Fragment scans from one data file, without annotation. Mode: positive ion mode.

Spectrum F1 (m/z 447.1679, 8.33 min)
447.167 <100.0>

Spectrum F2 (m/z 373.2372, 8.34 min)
373.237 <100.0>

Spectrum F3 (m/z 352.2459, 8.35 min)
352.246 <100.0>

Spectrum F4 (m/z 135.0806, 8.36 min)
135.081 <100.0>

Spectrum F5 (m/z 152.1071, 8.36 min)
150.113 <2.0> 152.107 <100.0>

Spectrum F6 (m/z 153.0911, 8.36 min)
153.091 <100.0>

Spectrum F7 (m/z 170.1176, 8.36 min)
170.118 <100.0>

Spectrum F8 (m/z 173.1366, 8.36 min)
170.130 <6.5> 170.133 <7.0> 173.136 <100.0>

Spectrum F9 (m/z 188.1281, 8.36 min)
187.126 <2.7> 188.128 <100.0>

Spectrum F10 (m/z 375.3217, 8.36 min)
375.322 <100.0>

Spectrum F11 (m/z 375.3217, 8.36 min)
67.055 <70.0> 107.086 <52.9> 125.096 <53.9> 135.080 <100.0> 207.080 <42.4>

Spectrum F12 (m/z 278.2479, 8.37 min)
278.248 <100.0>

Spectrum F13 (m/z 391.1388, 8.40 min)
391.139 <100.0>

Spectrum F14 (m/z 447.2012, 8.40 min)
447.202 <100.0>

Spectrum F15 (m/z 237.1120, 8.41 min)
237.112 <100.0>

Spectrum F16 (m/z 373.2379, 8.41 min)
373.238 <100.0>

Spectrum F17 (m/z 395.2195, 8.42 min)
395.220 <100.0>

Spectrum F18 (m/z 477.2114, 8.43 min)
477.212 <100.0>

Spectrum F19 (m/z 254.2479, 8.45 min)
254.248 <100.0>

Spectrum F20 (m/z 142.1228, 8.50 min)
142.123 <100.0>

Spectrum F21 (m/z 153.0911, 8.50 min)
153.091 <100.0>

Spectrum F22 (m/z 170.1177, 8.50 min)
170.118 <100.0>

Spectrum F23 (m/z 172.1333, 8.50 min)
172.133 <100.0>

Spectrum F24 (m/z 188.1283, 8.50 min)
188.128 <100.0>

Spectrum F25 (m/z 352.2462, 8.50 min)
352.246 <100.0>

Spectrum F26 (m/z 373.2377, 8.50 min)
373.238 <100.0>

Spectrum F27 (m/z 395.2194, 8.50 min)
395.220 <100.0>

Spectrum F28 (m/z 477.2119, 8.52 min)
477.212 <100.0>

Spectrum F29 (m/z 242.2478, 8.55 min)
242.248 <100.0>

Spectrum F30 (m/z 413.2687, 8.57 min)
413.269 <100.0>
